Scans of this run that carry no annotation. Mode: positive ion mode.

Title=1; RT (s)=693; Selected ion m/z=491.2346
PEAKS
103.0511; 27 / 152.0962; 14 / 249.1421; 14 / 274.1411; 21 / 290.1287; 13 /
300.1514; 14 / 310.1235; 14 / 312.1116; 14 / 314.3028; 14 / 329.0862; 13 /
332.1722; 14 / 337.1575; 15 / 356.0897; 16 / 373.1364; 14 / 391.1292; 13 /
405.1921; 13 / 406.1825; 14 / 429.1524; 21 / 472.2073; 20 / 473.2115; 27 /
489.2316; 26 / 491.2365; 100

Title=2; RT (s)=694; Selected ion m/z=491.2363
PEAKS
69.9166; 22 / 108.0568; 21 / 109.0482; 56 / 111.0605; 21 / 130.0480; 23 /
132.0491; 20 / 273.0871; 26 / 285.1280; 41 / 286.1072; 21 / 287.0937; 20 /
291.1296; 32 / 312.1328; 30 / 324.1660; 41 / 326.1612; 20 / 402.1549; 21 /
407.7526; 21 / 448.1849; 25 / 460.2208; 28 / 471.2077; 21 / 475.2134; 35 /
489.1949; 67 / 491.2390; 100

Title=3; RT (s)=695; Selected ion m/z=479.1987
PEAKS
103.0530; 12 / 105.0671; 13 / 107.0832; 13 / 266.0856; 14 / 313.0689; 8 /
333.1275; 7 / 334.1119; 9 / 348.1421; 9 / 378.2637; 11 / 390.1498; 48 /
391.1846; 14 / 392.1642; 9 / 419.1703; 11 / 433.1976; 47 / 434.1942; 21 /
438.1952; 8 / 451.1964; 27 / 459.2490; 11 / 461.2206; 9 / 476.3202; 8 /
477.1683; 17 / 479.2040; 100

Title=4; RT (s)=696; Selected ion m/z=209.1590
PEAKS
91.0494; 100 / 92.0460; 21 / 93.0460; 36 / 96.0666; 34 / 98.0452; 63 /
101.0169; 44 / 105.0623; 79 / 106.0768; 36 / 107.0897; 98 / 109.0573; 23 /
109.1161; 33 / 114.1049; 38 / 115.0475; 63 / 117.0604; 62 / 124.0763; 24 /
131.0778; 26 / 131.9685; 42 / 141.0540; 30 / 149.1449; 26 / 151.0845; 41 /
157.0571; 30 / 181.0537; 34

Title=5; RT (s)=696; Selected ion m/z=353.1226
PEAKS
103.0533; 4 / 105.0436; 25 / 132.0585; 7 / 289.1130; 8 / 307.1192; 100 /
308.1208; 19

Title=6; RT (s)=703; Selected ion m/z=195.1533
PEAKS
93.0682; 12 / 94.0612; 29 / 95.0887; 14 / 97.0474; 13 / 104.0451; 29 /
106.0563; 29 / 107.0563; 60 / 108.0669; 36 / 109.0750; 20 / 119.0569; 18 /
120.0586; 18 / 121.0757; 100 / 122.0766; 26 / 123.1050; 17 / 130.0625; 12 /
134.0942; 32 / 135.0792; 21 / 136.0689; 12 / 148.0688; 15 / 165.1449; 14 /
177.1457; 31 / 195.1572; 21

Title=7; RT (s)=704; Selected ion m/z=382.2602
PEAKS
99.0866; 45 / 105.0648; 96 / 106.0466; 83 / 125.0743; 32 / 145.0730; 27 /
220.0055; 27 / 265.0737; 32 / 269.1242; 54 / 270.1838; 25 / 271.1071; 39 /
277.2142; 100 / 296.0961; 34 / 304.0753; 34 / 325.1925; 60 / 335.1209; 28 /
335.2114; 32 / 346.1775; 28 / 347.2049; 54 / 364.2346; 65 / 366.1318; 42 /
367.1194; 40 / 380.1766; 54

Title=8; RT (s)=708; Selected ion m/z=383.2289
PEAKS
98.0895; 3 / 106.0559; 3 / 107.0535; 2 / 126.0889; 2 / 130.0611; 3 /
135.0437; 3 / 145.0765; 3 / 259.1852; 4 / 269.1289; 7 / 272.0785; 2 /
293.2006; 2 / 309.0854; 4 / 326.1840; 2 / 341.0954; 2 / 342.1947; 2 /
350.1567; 3 / 364.1461; 3 / 364.2372; 4 / 366.1321; 3 / 367.1641; 2 /
381.1914; 5 / 383.2296; 100

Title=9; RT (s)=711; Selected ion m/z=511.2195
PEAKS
98.0211; 8 / 121.0579; 8 / 126.0395; 8 / 274.0957; 8 / 278.0810; 16 /
302.1505; 31 / 303.1485; 20 / 330.1288; 11 / 347.1118; 8 / 390.1647; 14 /
419.1681; 17 / 422.1916; 19 / 433.1838; 11 / 456.3004; 12 / 465.2326; 15 /
479.2031; 24 / 480.1925; 8 / 491.2481; 25 / 493.2302; 8 / 508.3016; 11 /
509.2668; 15 / 511.2261; 100

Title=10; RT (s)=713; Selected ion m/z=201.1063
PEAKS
89.0365; 12 / 91.0518; 50 / 94.0274; 7 / 96.0813; 6 / 103.0603; 33 /
104.0441; 24 / 105.0624; 41 / 106.0635; 11 / 107.0473; 65 / 115.0550; 35 /
116.0525; 15 / 117.0563; 9 / 118.0385; 36 / 119.0475; 70 / 120.0426; 100 /
130.0692; 10 / 131.0519; 15 / 132.0459; 30 / 133.0561; 11 / 160.0718; 8 /
173.1179; 7 / 201.1038; 41

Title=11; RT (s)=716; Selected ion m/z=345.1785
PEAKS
91.0501; 35 / 95.0492; 15 / 98.0725; 12 / 105.0662; 26 / 112.0771; 19 /
119.0797; 18 / 121.0996; 16 / 133.0996; 14 / 147.1171; 11 / 156.1066; 11 /
261.1229; 25 / 269.1326; 16 / 275.1924; 33 / 291.2030; 28 / 299.1243; 18 /
300.1627; 12 / 311.2104; 20 / 326.2036; 18 / 328.2022; 14 / 329.1804; 20 /
343.1834; 12 / 345.1806; 100

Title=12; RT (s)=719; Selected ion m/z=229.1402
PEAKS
94.0601; 7 / 95.0570; 7 / 107.0494; 100 / 108.0564; 9 / 121.0740; 48 /
122.0826; 59 / 123.0883; 29

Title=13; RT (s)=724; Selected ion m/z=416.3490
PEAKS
98.0922; 9 / 105.0646; 1 / 107.0783; 1 / 120.0752; 2 / 263.1329; 1 /
302.1049; 1 / 371.1281; 1 / 398.3266; 1 / 414.3347; 21 / 416.3500; 100

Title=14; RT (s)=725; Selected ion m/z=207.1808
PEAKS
92.0536; 23 / 95.0831; 25 / 96.0898; 32 / 103.0509; 86 / 105.0802; 62 /
107.0632; 100 / 108.0756; 26 / 113.0489; 29 / 115.0426; 33 / 117.0648; 29 /
122.0822; 49 / 122.9777; 46 / 124.0119; 35 / 129.0666; 31 / 147.1324; 29 /
149.0331; 32 / 164.1717; 26 / 166.0790; 29 / 191.1150; 18

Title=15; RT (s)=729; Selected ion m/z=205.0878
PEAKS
65.8979; 19 / 90.9906; 12 / 91.0482; 73 / 94.0263; 75 / 95.0307; 66 /
96.0749; 32 / 103.0512; 100 / 104.0430; 13 / 105.0790; 61 / 134.0639; 13 /
147.0829; 21 / 170.0799; 32 / 198.2218; 6

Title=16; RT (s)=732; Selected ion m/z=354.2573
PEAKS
110.0820; 31 / 113.0528; 28 / 115.0510; 30 / 121.0895; 39 / 179.1076; 31 /
265.0905; 30 / 270.0702; 29 / 280.1592; 32 / 282.0694; 30 / 291.1306; 49 /
294.1278; 49 / 306.1222; 84 / 309.1270; 41 / 310.1366; 72 / 319.2755; 36 /
320.1907; 30 / 322.1206; 46 / 336.1574; 63 / 338.1203; 34 / 338.2664; 34 /
339.1025; 66 / 352.1593; 100

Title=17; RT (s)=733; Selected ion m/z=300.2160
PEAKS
97.0075; 21 / 102.0503; 53 / 103.0475; 43 / 105.0814; 52 / 108.1125; 24 /
111.0777; 20 / 112.0732; 21 / 120.0559; 32 / 121.0623; 21 / 151.0876; 22 /
250.0600; 25 / 254.1300; 21 / 256.0989; 20 / 259.1180; 20 / 268.0912; 25 /
270.0958; 38 / 271.0931; 30 / 283.0845; 100 / 283.1858; 48 / 284.1381; 23 /
298.1014; 28 / 298.1985; 29

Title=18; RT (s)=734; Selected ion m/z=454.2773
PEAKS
95.0388; 4 / 103.0577; 3 / 108.0396; 4 / 111.0480; 3 / 124.0332; 3 /
259.1484; 3 / 265.1014; 3 / 269.0884; 4 / 275.0694; 4 / 278.0948; 4 /
296.1405; 4 / 319.1724; 4 / 378.2415; 7 / 383.1775; 3 / 389.1765; 5 /
392.2586; 3 / 394.2582; 6 / 400.1876; 4 / 436.2422; 8 / 437.1281; 4 /
452.2631; 22 / 454.2737; 100

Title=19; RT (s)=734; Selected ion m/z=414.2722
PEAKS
91.0493; 18 / 95.0819; 15 / 98.0989; 12 / 102.0489; 26 / 103.0572; 13 /
105.0662; 40 / 109.0995; 22 / 120.0625; 72 / 121.0672; 11 / 274.1671; 31 /
277.2160; 45 / 278.2216; 16 / 295.2212; 13 / 296.1827; 13 / 298.1066; 13 /
350.2604; 12 / 378.2645; 83 / 379.2603; 15 / 396.2706; 64 / 398.1789; 13 /
412.1723; 21 / 412.3166; 100

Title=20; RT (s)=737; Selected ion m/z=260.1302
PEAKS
90.0235; 15 / 91.0490; 16 / 92.9760; 15 / 93.0628; 18 / 95.0699; 27 /
96.0807; 15 / 103.0467; 18 / 105.0608; 17 / 109.1167; 20 / 113.0592; 23 /
116.0734; 35 / 121.0706; 77 / 122.0817; 42 / 123.1040; 16 / 126.8621; 16 /
128.0656; 52 / 129.0717; 100 / 130.0643; 33 / 139.1078; 18 / 143.0753; 17 /
242.1240; 26 / 258.1066; 18

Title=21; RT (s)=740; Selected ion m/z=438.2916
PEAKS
106.0708; 9 / 110.0596; 22 / 260.1285; 13 / 295.0929; 10 / 295.1805; 8 /
311.1952; 13 / 322.1239; 11 / 349.2246; 14 / 359.2095; 8 / 362.1413; 9 /
365.1653; 8 / 367.2255; 11 / 376.2278; 32 / 377.2258; 12 / 403.2406; 8 /
406.2686; 42 / 408.2734; 11 / 420.0501; 8 / 420.2430; 21 / 421.1070; 10 /
436.2731; 37 / 438.2949; 100

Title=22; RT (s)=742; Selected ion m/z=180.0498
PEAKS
91.0508; 76 / 94.0339; 15 / 97.0086; 10 / 102.0467; 11 / 107.0550; 54 /
109.0077; 100 / 110.0092; 27 / 111.0501; 14 / 117.0543; 19 / 118.0583; 26 /
119.0667; 20 / 120.0460; 16 / 121.0003; 12 / 123.0905; 13 / 125.0704; 11 /
129.0386; 15 / 133.0564; 15 / 136.0223; 38 / 137.0043; 29 / 137.1115; 14 /
146.0538; 15 / 180.0513; 51

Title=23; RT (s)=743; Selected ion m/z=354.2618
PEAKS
103.0515; 44 / 112.0340; 17 / 116.0567; 15 / 121.0919; 14 / 122.0722; 16 /
133.0933; 16 / 140.0377; 15 / 263.1242; 22 / 269.0965; 31 / 281.1236; 22 /
282.1743; 15 / 284.1222; 29 / 293.1179; 15 / 299.2318; 16 / 310.1038; 19 /
312.2234; 19 / 324.2113; 24 / 336.1981; 23 / 337.2037; 27 / 339.1114; 17 /
344.9940; 15 / 352.1709; 100

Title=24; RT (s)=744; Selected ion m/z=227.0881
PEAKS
91.0511; 22 / 102.0391; 34 / 104.0394; 23 / 109.0950; 26 / 113.0648; 32 /
116.0450; 22 / 126.0539; 20 / 127.0517; 32 / 128.0513; 87 / 129.0479; 76 /
130.0586; 46 / 133.0552; 18 / 136.0862; 20 / 140.0487; 58 / 141.0654; 30 /
146.0539; 31 / 153.0506; 24 / 154.0654; 66 / 155.0628; 100 / 156.0644; 40 /
164.0527; 52 / 181.0685; 19

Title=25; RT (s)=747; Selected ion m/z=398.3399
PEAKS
96.0753; 8 / 98.0904; 3 / 295.1006; 4 / 296.0934; 3 / 378.2429; 3 /
381.1808; 3 / 382.2558; 3 / 396.0869; 3 / 396.3240; 66 / 398.3401; 100

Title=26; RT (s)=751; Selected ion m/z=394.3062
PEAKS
96.0789; 1 / 98.0929; 11 / 378.2727; 1 / 379.2765; 1 / 392.1144; 1 /
392.2758; 2 / 394.3089; 100

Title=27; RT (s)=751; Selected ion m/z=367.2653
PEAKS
106.0643; 42 / 115.0576; 38 / 117.0932; 37 / 121.0728; 33 / 139.0710; 36 /
145.9211; 33 / 263.0802; 50 / 265.2096; 37 / 290.1218; 35 / 297.1852; 36 /
308.1341; 55 / 309.0854; 43 / 310.1074; 35 / 315.1885; 52 / 324.1011; 47 /
332.2209; 34 / 335.2062; 34 / 349.1648; 84 / 350.2331; 39 / 351.2430; 100 /
352.1862; 35 / 365.1629; 81

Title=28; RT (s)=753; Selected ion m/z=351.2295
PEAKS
95.0805; 34 / 101.0591; 38 / 103.0712; 36 / 107.0471; 38 / 108.0365; 41 /
137.0689; 33 / 138.0499; 40 / 151.1195; 32 / 192.0302; 38 / 245.0916; 52 /
256.1595; 42 / 277.1181; 41 / 282.0586; 34 / 291.1173; 52 / 292.1227; 59 /
306.1818; 41 / 322.2022; 38 / 333.1113; 85 / 333.2918; 63 / 334.1271; 37 /
335.1451; 41 / 349.1626; 100

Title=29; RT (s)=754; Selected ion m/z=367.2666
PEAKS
106.0511; 5 / 117.0797; 10 / 250.0707; 5 / 263.0789; 50 / 264.1021; 5 /
275.0763; 7 / 281.0881; 43 / 282.1359; 5 / 291.0788; 13 / 303.1332; 5 /
308.1138; 8 / 309.0838; 100 / 309.2241; 7 / 310.0832; 22 / 315.1879; 7 /
322.1483; 7 / 323.0701; 5 / 333.2304; 13 / 348.1043; 11 / 349.1656; 7 /
350.2665; 6 / 365.1571; 11

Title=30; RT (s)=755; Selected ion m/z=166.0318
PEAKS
97.0437; 28 / 105.0632; 100 / 105.8872; 15 / 106.0688; 40 / 121.0139; 41 /
123.8709; 7 / 124.0045; 25 / 125.1151; 24 / 126.0492; 68 / 148.0165; 21 /
150.0490; 28 / 151.0009; 31 / 166.0294; 27

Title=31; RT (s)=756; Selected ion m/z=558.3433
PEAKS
125.0971; 64 / 259.1535; 59 / 282.0899; 43 / 286.1263; 55 / 295.2288; 42 /
298.0901; 44 / 300.0932; 43 / 326.0740; 49 / 340.1098; 53 / 388.0850; 43 /
427.2599; 49 / 433.2039; 54 / 494.2574; 46 / 523.3190; 93 / 524.2970; 51 /
528.3348; 44 / 540.2638; 48 / 541.3052; 61 / 542.2363; 64 / 543.2393; 53 /
543.3251; 64 / 556.2984; 100

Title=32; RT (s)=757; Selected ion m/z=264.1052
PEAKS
91.0282; 4 / 95.0081; 4 / 95.0708; 4 / 98.0087; 4 / 99.0142; 6 /
101.0365; 5 / 103.0497; 8 / 112.0226; 15 / 113.0277; 73 / 115.0333; 4 /
116.0445; 8 / 121.0677; 3 / 126.0368; 12 / 128.0930; 4 / 135.0944; 3 /
145.0562; 7 / 160.1224; 4 / 162.1194; 4 / 262.0567; 4 / 264.1032; 100

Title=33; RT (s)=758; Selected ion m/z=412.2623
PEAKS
107.0539; 6 / 110.0588; 7 / 120.0709; 5 / 275.1990; 7 / 291.1845; 5 /
295.1215; 4 / 321.1055; 4 / 348.2561; 5 / 350.2532; 5 / 394.2641; 6 /
395.2108; 7 / 396.2863; 9 / 410.1641; 7 / 410.3034; 100 / 412.2663; 42

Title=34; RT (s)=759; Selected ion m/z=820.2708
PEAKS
125.0664; 59 / 286.1370; 56 / 291.1824; 57 / 302.1068; 88 / 354.2586; 95 /
355.1812; 55 / 372.2394; 65 / 373.2870; 60 / 390.2773; 100 / 403.2545; 57 /
405.2985; 54 / 418.1489; 64 / 452.2517; 58 / 478.2199; 66 / 494.2761; 64 /
504.1124; 55 / 507.1704; 56 / 532.2827; 59 / 643.2415; 78 / 644.2448; 87 /
659.2188; 75 / 805.3008; 74

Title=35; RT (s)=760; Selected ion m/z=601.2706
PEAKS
91.0478; 16 / 106.0700; 12 / 149.0577; 15 / 263.1193; 18 / 266.1171; 12 /
272.1347; 11 / 285.0846; 11 / 303.1235; 21 / 314.1544; 17 / 318.1618; 12 /
340.2014; 11 / 351.2073; 11 / 390.1380; 12 / 422.2478; 13 / 427.1748; 19 /
566.2729; 17 / 571.2375; 11 / 583.2639; 68 / 584.2722; 31 / 599.0856; 11 /
599.2383; 14 / 601.2706; 100

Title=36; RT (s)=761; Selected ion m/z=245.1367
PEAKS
92.0530; 13 / 93.0434; 8 / 94.0595; 7 / 95.0551; 7 / 103.0512; 17 /
107.0548; 14 / 112.0185; 11 / 115.0569; 8 / 121.0765; 100 / 122.0676; 17 /
129.0439; 8 / 130.0713; 13 / 157.0711; 10 / 158.0831; 7 / 159.0910; 11 /
169.0768; 7 / 170.0684; 18 / 171.0810; 7 / 172.0891; 7 / 182.0961; 9 /
188.0758; 9 / 200.0603; 8

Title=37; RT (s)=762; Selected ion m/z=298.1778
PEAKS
94.0601; 4 / 95.0508; 5 / 102.0554; 8 / 107.0530; 6 / 109.0315; 6 /
111.1111; 4 / 118.0560; 6 / 120.0659; 18 / 126.0384; 5 / 133.0811; 4 /
167.0588; 9 / 254.0837; 4 / 256.1235; 5 / 269.1192; 4 / 279.0825; 5 /
279.1572; 5 / 281.0545; 4 / 282.0854; 14 / 282.2188; 4 / 283.2572; 4 /
296.1702; 5 / 298.1822; 100

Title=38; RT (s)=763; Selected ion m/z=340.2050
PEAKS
91.0403; 8 / 105.0634; 8 / 130.0541; 9 / 140.0367; 13 / 143.0652; 6 /
153.0918; 7 / 240.0947; 6 / 254.0427; 7 / 277.1473; 7 / 278.1867; 11 /
289.1738; 7 / 290.2269; 8 / 293.0958; 13 / 295.1133; 6 / 305.2057; 10 /
315.1662; 7 / 321.1725; 8 / 322.1381; 10 / 323.1444; 15 / 330.9360; 8 /
338.1941; 16 / 340.2025; 100

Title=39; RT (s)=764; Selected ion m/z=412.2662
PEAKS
98.0931; 38 / 102.0495; 11 / 105.0549; 14 / 107.0877; 11 / 117.0792; 16 /
120.0692; 19 / 262.1153; 13 / 269.0959; 12 / 275.2079; 11 / 280.1469; 16 /
293.2195; 15 / 295.2155; 11 / 316.1472; 12 / 350.2580; 19 / 376.2343; 20 /
378.2663; 33 / 392.2864; 12 / 393.1279; 10 / 394.2553; 75 / 395.2719; 15 /
396.2701; 32 / 410.2966; 100

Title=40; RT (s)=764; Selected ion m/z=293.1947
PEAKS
94.0571; 43 / 101.0583; 100 / 103.0552; 35 / 106.0663; 54 / 107.0619; 41 /
111.0405; 22 / 117.0698; 30 / 119.0629; 24 / 120.1197; 35 / 121.0210; 28 /
122.0101; 38 / 128.0377; 36 / 136.0736; 45 / 137.0197; 32 / 191.1289; 36 /
200.1206; 32 / 263.0912; 32 / 264.0577; 37 / 265.0673; 38 / 274.2186; 57 /
277.2028; 40 / 291.1753; 32

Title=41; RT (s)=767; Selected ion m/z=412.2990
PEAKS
95.0834; 31 / 98.0892; 45 / 102.0449; 38 / 106.0525; 26 / 107.0745; 28 /
120.0621; 30 / 266.1692; 26 / 275.1965; 70 / 279.1813; 40 / 280.1391; 24 /
289.1956; 54 / 298.1955; 25 / 326.1175; 29 / 330.1698; 29 / 350.2741; 26 /
376.2495; 81 / 377.2495; 100 / 378.2537; 41 / 394.1274; 29 / 394.2580; 69 /
396.2787; 45 / 410.2914; 86

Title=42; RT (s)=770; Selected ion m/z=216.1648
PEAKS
86.0935; 14 / 100.0718; 100 / 104.0452; 21 / 108.0681; 6 / 109.0697; 6 /
115.0551; 17 / 119.0797; 7 / 120.0430; 9 / 121.0936; 6 / 131.0723; 7 /
132.1012; 51 / 142.0698; 10 / 155.0521; 6

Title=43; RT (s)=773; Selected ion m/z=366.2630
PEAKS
107.0864; 17 / 111.0548; 23 / 117.0622; 18 / 119.1139; 16 / 249.2107; 20 /
277.2204; 35 / 278.2155; 24 / 279.1304; 20 / 283.0545; 18 / 295.2311; 28 /
304.1217; 18 / 309.0835; 23 / 318.1032; 23 / 320.2503; 31 / 321.1332; 100 /
322.0265; 16 / 332.2090; 17 / 333.2060; 31 / 346.1969; 19 / 350.0692; 19 /
350.2205; 28 / 364.2182; 35

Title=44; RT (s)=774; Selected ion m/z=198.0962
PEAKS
95.0771; 18 / 101.0338; 20 / 104.0433; 23 / 115.0467; 32 / 126.0445; 28 /
127.0529; 17 / 127.9967; 10 / 128.0600; 73 / 128.9093; 5 / 129.0531; 66 /
134.9992; 12 / 136.0168; 23 / 154.0630; 94 / 155.0721; 100 / 156.0784; 31 /
170.0871; 24 / 172.0749; 22

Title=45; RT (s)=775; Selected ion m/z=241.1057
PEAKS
95.0739; 5 / 96.0757; 6 / 105.0624; 4 / 107.0695; 6 / 109.0972; 13 /
110.0602; 5 / 113.0351; 17 / 115.0518; 57 / 116.0431; 11 / 119.0344; 7 /
122.1123; 5 / 123.0820; 8 / 140.0482; 100 / 141.0535; 7 / 142.0632; 9 /
149.0444; 4 / 166.0629; 5 / 167.0582; 15 / 168.0677; 14 / 169.0747; 8 /
211.0886; 14 / 222.9850; 4

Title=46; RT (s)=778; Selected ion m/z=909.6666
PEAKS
398.3409; 71 / 399.3430; 100 / 400.3476; 44 / 401.3531; 6

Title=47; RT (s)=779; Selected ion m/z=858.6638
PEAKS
398.3399; 100 / 399.3414; 82 / 400.3405; 12

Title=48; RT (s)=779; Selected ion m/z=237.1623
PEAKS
91.0498; 13 / 93.0456; 27 / 95.0463; 23 / 96.0652; 16 / 103.0471; 20 /
107.0631; 100 / 107.8492; 12 / 108.0671; 79 / 109.0812; 6 / 110.0653; 25 /
115.0577; 30 / 121.0144; 22 / 121.0724; 86 / 125.0640; 26 / 132.9670; 4 /
133.0889; 31 / 151.9425; 12 / 191.1551; 23 / 219.1415; 19

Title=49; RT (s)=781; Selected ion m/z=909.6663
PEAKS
398.3409; 68 / 399.3445; 100 / 400.3482; 48 / 401.3479; 5

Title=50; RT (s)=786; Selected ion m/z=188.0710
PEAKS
90.0399; 9 / 93.0512; 6 / 102.0431; 100 / 103.0447; 17 / 104.0510; 6 /
117.0570; 34 / 118.0580; 6 / 119.0505; 7 / 128.0475; 18 / 129.0538; 26 /
130.0597; 19 / 133.0651; 6 / 145.0597; 9 / 160.0788; 8 / 188.0736; 8

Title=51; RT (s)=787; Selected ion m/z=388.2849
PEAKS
91.0512; 24 / 102.0526; 45 / 105.0683; 59 / 110.0252; 26 / 120.0603; 92 /
135.1211; 24 / 257.1287; 36 / 272.2556; 27 / 275.1926; 32 / 277.2250; 26 /
291.1624; 57 / 303.1557; 24 / 324.2437; 26 / 326.1313; 35 / 335.2227; 68 /
336.2408; 62 / 351.2899; 29 / 352.2586; 94 / 353.2326; 68 / 354.2628; 100 /
370.2556; 39 / 372.2703; 36

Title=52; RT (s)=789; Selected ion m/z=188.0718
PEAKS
102.0438; 100 / 103.0459; 21 / 105.0560; 6 / 115.0543; 4 / 117.0560; 43 /
128.0521; 16 / 129.0538; 39 / 130.0572; 13 / 133.0468; 5 / 160.0755; 6 /
188.0752; 14

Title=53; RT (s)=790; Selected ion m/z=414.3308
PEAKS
95.0797; 2 / 98.0949; 10 / 99.0970; 2 / 102.0507; 2 / 103.0493; 3 /
105.0744; 2 / 109.0967; 3 / 120.0569; 2 / 275.2017; 2 / 277.2141; 2 /
293.2307; 2 / 312.1685; 2 / 325.2546; 2 / 378.2571; 5 / 380.2605; 4 /
381.1401; 2 / 382.3012; 4 / 396.2521; 3 / 397.1501; 2 / 399.1495; 2 /
412.3103; 16 / 414.3350; 100

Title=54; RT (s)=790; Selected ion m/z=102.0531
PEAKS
98.7251; 100

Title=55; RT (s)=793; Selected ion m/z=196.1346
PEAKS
94.0602; 100 / 95.0537; 39 / 106.0728; 53 / 107.0604; 37 / 109.0824; 51 /
115.0647; 44 / 123.0847; 48 / 124.0592; 42 / 130.0643; 47 / 134.0928; 35

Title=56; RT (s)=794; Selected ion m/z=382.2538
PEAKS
93.0648; 14 / 98.0937; 9 / 105.0671; 35 / 106.0501; 30 / 107.0558; 12 /
109.0909; 14 / 115.0726; 22 / 117.0615; 11 / 268.1416; 11 / 274.1631; 19 /
275.1979; 36 / 277.2181; 28 / 282.1089; 12 / 293.2076; 12 / 337.2486; 10 /
347.1673; 10 / 354.1659; 9 / 363.1388; 18 / 364.2485; 26 / 367.2874; 9 /
380.3191; 57 / 382.2527; 100

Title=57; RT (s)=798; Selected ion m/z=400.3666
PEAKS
98.0931; 46 / 99.0962; 4 / 106.0497; 4 / 126.1260; 4 / 398.3415; 100

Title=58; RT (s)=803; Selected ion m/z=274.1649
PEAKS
91.0499; 37 / 94.0657; 49 / 95.0446; 16 / 97.0190; 17 / 102.0576; 67 /
103.0535; 22 / 105.0733; 27 / 107.0875; 19 / 109.1278; 41 / 118.0637; 24 /
121.0676; 25 / 129.0434; 23 / 131.0921; 23 / 136.0710; 17 / 137.0563; 15 /
144.0404; 27 / 149.1237; 19 / 170.0623; 17 / 232.1998; 16 / 257.0457; 16 /
265.1010; 22 / 272.1307; 100

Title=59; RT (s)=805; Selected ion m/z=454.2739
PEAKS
106.0647; 5 / 323.1140; 5 / 353.2285; 8 / 380.1973; 9 / 390.2580; 16 /
392.2809; 13 / 418.2473; 6 / 426.1638; 4 / 434.2448; 11 / 435.1654; 5 /
436.2499; 7 / 452.2600; 100 / 454.2776; 83

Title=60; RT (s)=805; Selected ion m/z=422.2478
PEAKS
97.0581; 2 / 117.0629; 3 / 213.0249; 2 / 266.1311; 4 / 277.1233; 3 /
280.3147; 3 / 295.0726; 3 / 302.1492; 2 / 344.1148; 5 / 350.1859; 2 /
351.2027; 4 / 357.1642; 2 / 361.1484; 4 / 363.1009; 2 / 380.2883; 2 /
385.2295; 3 / 386.2285; 3 / 402.2072; 2 / 404.2519; 4 / 405.2381; 2 /
420.2361; 6 / 422.2490; 100

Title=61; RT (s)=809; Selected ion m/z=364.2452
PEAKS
91.0574; 28 / 105.0488; 28 / 106.0638; 20 / 120.0438; 22 / 138.0970; 17 /
144.0820; 26 / 169.0764; 23 / 256.0855; 18 / 257.1774; 20 / 275.1186; 19 /
279.1044; 20 / 285.0819; 22 / 291.2052; 22 / 301.1535; 30 / 303.2082; 21 /
321.0922; 18 / 322.1226; 25 / 328.0990; 18 / 345.1888; 23 / 346.2407; 24 /
362.2102; 32 / 364.2426; 100

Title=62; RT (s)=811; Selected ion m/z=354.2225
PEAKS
91.0446; 20 / 93.0613; 19 / 105.0692; 33 / 107.0585; 12 / 109.0616; 12 /
117.0753; 22 / 126.0509; 16 / 130.0681; 14 / 153.1328; 15 / 262.0624; 14 /
274.1012; 16 / 284.1392; 17 / 287.0788; 13 / 290.1501; 13 / 307.1847; 25 /
309.1900; 18 / 312.1332; 16 / 318.2162; 16 / 320.1761; 16 / 325.2208; 16 /
336.2253; 31 / 352.2259; 100

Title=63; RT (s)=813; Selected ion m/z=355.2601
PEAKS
91.0464; 20 / 95.0844; 20 / 100.0751; 18 / 101.0537; 36 / 105.0741; 60 /
106.0726; 17 / 107.0934; 28 / 110.0532; 18 / 116.0509; 21 / 119.0674; 17 /
147.1245; 18 / 256.1175; 17 / 267.2123; 21 / 269.1368; 25 / 273.1730; 20 /
292.2263; 24 / 293.1177; 18 / 293.2038; 19 / 303.1651; 20 / 336.2059; 30 /
337.2557; 23 / 353.2125; 100

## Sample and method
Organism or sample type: Bacillus axarquiensis
Acquired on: micrOTOF-Q II
Preparation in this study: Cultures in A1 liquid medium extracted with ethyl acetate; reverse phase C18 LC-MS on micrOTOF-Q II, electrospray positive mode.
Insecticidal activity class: C
Material: bacterial culture extract
Extract: ethyl acetate
Method: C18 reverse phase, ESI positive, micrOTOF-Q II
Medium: A1 liquid medium
Study: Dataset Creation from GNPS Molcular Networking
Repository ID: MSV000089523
